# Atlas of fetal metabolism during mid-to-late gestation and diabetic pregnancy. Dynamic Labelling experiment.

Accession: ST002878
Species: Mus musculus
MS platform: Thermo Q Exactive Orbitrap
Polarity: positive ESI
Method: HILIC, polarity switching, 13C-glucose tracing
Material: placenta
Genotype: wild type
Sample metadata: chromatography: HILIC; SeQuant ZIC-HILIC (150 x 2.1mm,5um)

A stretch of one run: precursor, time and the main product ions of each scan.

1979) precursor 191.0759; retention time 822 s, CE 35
76.938:138
83.358:173
83.757:169
93.233:163
103.645:150
126.941:158
191.076:1000

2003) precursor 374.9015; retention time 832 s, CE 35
81.215:582
91.236:1000
106.567:637
126.322:611
136.724:594
183.801:744
192.581:667
221.009:647
267.558:602
275.298:621

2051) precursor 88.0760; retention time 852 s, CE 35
63.081:10
70.066:278
88.076:1000

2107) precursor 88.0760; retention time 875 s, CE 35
59.946:12
70.066:245
88.076:1000

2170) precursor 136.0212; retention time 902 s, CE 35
53.544:36
76.139:42
77.834:42
91.236:57
91.331:44
97.852:44
122.330:43
136.021:1000

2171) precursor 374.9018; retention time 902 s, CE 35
175.213:543
313.152:764
338.882:1000
350.005:507

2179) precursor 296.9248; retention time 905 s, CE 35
50.667:149
55.475:150
72.152:171
91.235:232
99.434:183
124.496:185
165.155:171
201.705:177
278.916:1000
296.924:264

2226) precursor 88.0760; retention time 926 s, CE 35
70.066:240
72.998:11
74.035:10
88.076:1000

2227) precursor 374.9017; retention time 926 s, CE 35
60.732:499
71.354:550
91.235:1000
133.476:631
243.049:647
261.183:623

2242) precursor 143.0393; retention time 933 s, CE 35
97.008:125
102.013:73
120.024:1000
143.039:697

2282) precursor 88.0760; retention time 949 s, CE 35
55.901:10
70.066:270
72.897:12
88.076:1000

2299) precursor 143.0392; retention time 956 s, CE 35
78.997:23
97.008:159
102.013:74
120.024:1000
143.039:707

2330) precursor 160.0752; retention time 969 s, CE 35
60.081:614
76.057:263
102.092:398
103.039:1000

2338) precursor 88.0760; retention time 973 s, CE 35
54.006:11
70.066:231
84.889:10
88.076:1000

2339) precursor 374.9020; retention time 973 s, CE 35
51.785:515
58.753:500
73.745:646
91.238:1000
102.319:624
149.339:608

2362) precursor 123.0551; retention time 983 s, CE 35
81.070:185
123.055:1000

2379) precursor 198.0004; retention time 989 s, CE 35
50.027:61
81.035:87
110.122:85
174.984:776
198.000:1000

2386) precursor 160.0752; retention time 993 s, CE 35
60.081:414
64.065:266
93.123:307
103.039:1000
131.064:351

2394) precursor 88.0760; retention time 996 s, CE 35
68.025:11
70.066:251
83.912:12
88.076:1000

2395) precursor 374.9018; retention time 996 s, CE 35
63.973:580
159.098:703
338.882:1000
365.283:737

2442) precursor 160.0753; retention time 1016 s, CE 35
53.920:304
53.952:349
60.081:517
102.092:513
103.039:1000
106.898:406
108.940:379

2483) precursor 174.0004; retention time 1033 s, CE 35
135.246:620
143.632:588
174.002:1000

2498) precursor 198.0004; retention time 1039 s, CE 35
174.984:1000
175.983:98
198.000:960

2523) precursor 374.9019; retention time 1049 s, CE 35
53.050:542
164.848:654
333.210:685
338.883:1000

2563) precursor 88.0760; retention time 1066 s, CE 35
70.066:255
88.076:1000

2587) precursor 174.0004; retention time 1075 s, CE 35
50.549:584
55.196:565
85.473:572
134.216:625
156.589:625
174.002:1000

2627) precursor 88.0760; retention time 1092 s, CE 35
70.066:243
88.076:1000

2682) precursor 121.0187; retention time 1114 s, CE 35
52.246:551
54.833:525
55.169:546
72.608:544
81.070:1000
95.086:861

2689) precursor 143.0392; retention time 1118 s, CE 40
78.997:36
97.008:223
102.013:56
120.024:1000
143.039:647

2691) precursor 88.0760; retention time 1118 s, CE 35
70.066:247
88.076:1000

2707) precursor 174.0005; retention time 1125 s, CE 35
53.944:254
57.006:271
134.075:394
174.001:1000

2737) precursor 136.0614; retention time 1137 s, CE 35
52.495:33
56.798:31
65.697:40
136.062:1000

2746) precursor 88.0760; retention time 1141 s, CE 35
70.066:241
88.076:1000

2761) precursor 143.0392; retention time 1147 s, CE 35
97.008:135
102.013:68
120.024:1000
143.039:612

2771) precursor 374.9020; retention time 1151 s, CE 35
72.839:618
91.235:1000
147.046:599
254.534:795

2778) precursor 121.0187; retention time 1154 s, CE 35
50.253:683
58.788:696
72.389:750
81.070:1000
88.714:892
111.042:802

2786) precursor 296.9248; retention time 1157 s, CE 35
84.919:131
105.989:140
278.914:1000
296.926:295

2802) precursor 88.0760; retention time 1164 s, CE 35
50.580:11
55.446:11
57.191:11
68.872:12
70.066:277
88.076:1000

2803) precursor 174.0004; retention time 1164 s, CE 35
59.224:248
126.566:245
174.001:1000

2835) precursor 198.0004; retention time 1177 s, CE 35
91.910:49
153.037:62
174.985:811
198.000:1000

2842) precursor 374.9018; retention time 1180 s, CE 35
51.735:470
58.644:430
60.847:531
80.241:552
91.237:1000
106.770:719
125.351:666
129.473:610
176.564:546
204.145:602

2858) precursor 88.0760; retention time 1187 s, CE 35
70.066:274
88.076:1000

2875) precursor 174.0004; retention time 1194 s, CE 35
58.799:233
74.993:245
89.550:263
117.707:261
138.346:262
174.001:1000

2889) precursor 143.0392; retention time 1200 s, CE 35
78.997:34
97.008:178
102.013:59
120.024:1000
143.039:716

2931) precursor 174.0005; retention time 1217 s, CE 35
62.018:316
76.906:409
77.022:373
120.013:399
174.001:1000

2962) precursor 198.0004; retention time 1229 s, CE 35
61.046:51
72.947:56
174.985:907
198.001:1000

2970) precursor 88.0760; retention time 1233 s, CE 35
54.902:11
70.066:238
88.076:1000

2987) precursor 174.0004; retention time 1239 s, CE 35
57.012:238
59.000:204
79.113:203
174.001:1000

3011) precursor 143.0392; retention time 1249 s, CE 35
97.008:142
102.013:72
120.024:1000
143.039:549

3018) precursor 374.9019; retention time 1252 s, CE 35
129.922:717
286.006:835
299.121:853
338.882:1000
356.893:744

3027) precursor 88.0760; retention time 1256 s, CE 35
70.066:241
77.016:14
85.963:14
88.076:1000

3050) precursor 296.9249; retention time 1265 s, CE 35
56.945:120
81.071:144
278.915:1000
296.927:482

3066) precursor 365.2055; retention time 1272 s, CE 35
59.425:52
69.260:52
145.770:56
161.268:56
191.406:59
193.133:1000

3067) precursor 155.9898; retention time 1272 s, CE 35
59.283:275
79.428:365
95.061:1000
110.072:411

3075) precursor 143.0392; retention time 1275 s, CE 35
78.997:26
97.008:135
102.013:50
120.024:1000
143.039:733

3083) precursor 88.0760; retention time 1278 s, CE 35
70.066:227
88.076:1000

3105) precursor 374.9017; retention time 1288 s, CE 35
56.586:649
63.313:774
87.513:817
91.237:948
149.820:787
153.012:841
180.396:790
314.400:1000
322.221:896
332.626:849

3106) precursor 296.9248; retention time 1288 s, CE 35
85.963:141
103.053:129
278.916:1000
296.927:281

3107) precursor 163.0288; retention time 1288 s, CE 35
95.026:278
105.034:351
119.039:278
131.938:280
140.013:480
145.018:441
147.857:284
163.029:1000

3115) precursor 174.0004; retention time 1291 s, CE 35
60.649:150
65.516:164
65.845:154
78.217:165
118.171:182
165.151:193
174.000:1000

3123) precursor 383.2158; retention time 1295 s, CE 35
53.034:40
56.946:36
193.133:1000
313.178:86

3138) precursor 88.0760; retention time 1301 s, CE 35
52.056:12
58.066:14
70.066:268
74.961:12
88.076:1000

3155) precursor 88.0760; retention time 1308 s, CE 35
52.116:46
53.897:39
69.853:38
70.065:51
72.081:1000
79.345:42

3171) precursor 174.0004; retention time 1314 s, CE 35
63.376:261
82.093:295
141.243:242
150.689:288
174.001:1000

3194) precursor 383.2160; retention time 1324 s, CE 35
53.207:39
54.091:37
64.121:35
78.858:39
89.261:41
145.086:79
193.133:1000
313.175:64

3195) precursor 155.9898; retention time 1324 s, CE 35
55.878:256
57.482:237
58.066:296
95.061:1000
148.782:312

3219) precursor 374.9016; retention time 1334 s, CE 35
60.909:591
79.943:589
81.314:562
82.664:562
91.235:678
98.668:587
131.762:578
212.653:588
338.879:1000
371.508:581

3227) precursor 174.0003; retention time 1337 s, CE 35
51.719:216
53.697:180
58.038:174
119.506:233
130.085:223
135.594:291
174.001:1000

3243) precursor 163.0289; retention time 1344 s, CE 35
59.088:238
96.024:336
105.033:341
119.040:559
120.024:493
122.003:343
140.013:427
145.019:736
163.029:1000

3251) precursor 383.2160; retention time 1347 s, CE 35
77.426:50
91.236:86
112.648:62
114.705:54
120.305:56
123.820:55
145.086:78
179.480:54
193.133:1000
299.543:75

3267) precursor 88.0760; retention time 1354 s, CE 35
58.066:15
70.066:250
88.076:1000

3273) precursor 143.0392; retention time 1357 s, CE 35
97.008:155
102.013:55
120.024:1000
143.039:672

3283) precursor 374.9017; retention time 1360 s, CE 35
63.847:628
63.984:743
66.275:611
71.784:732
71.832:726
80.540:698
91.237:1000
98.456:634
122.661:769
324.642:762

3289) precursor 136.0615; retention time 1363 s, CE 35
89.990:37
96.059:36
136.062:1000

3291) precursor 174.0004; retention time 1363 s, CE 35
61.895:472
65.042:509
76.473:449
83.746:445
91.237:570
119.663:533
174.000:1000

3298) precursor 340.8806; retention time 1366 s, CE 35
128.953:1000
234.918:20

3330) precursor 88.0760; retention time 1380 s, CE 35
70.066:231
88.076:1000

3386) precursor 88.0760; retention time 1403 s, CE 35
70.066:246
88.076:1000

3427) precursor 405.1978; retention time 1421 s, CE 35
86.935:204
128.954:226
335.158:600
405.198:1000

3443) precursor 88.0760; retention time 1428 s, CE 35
61.092:12
70.066:260
88.076:1000

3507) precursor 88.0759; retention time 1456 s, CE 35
70.066:238
88.076:1000

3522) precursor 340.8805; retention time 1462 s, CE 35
128.953:1000
234.917:23

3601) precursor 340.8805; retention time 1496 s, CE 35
128.953:1000
234.917:21

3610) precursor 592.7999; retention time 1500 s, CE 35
74.027:36
80.059:36
85.056:39
128.953:1000
329.303:41
340.883:53
419.095:43
446.846:199
508.472:46
540.426:44

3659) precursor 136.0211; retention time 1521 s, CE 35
50.994:35
117.981:43
136.021:1000

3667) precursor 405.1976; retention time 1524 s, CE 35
50.942:148
254.835:166
335.157:711
405.199:1000

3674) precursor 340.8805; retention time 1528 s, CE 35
128.953:1000
234.917:21

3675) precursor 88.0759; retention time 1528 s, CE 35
70.066:253
88.076:1000

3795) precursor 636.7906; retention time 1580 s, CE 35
128.953:1000
148.058:56
309.240:67
446.848:104
552.804:76

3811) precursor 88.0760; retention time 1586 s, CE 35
55.905:12
70.066:235
75.043:12
88.076:1000

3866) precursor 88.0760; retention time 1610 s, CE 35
70.066:263
75.062:11
88.076:1000

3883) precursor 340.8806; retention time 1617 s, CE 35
128.953:1000
234.917:21

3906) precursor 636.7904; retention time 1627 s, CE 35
63.353:50
63.623:44
85.762:50
91.236:72
104.782:52
128.953:1000
252.535:57

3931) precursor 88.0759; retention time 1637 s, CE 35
70.066:251
88.076:1000

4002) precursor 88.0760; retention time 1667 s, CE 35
53.969:14
55.933:12
70.066:237
88.076:1000

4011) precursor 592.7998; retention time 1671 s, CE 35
128.953:1000
287.357:36
329.285:30
340.295:30
340.882:81
408.821:28
446.846:214
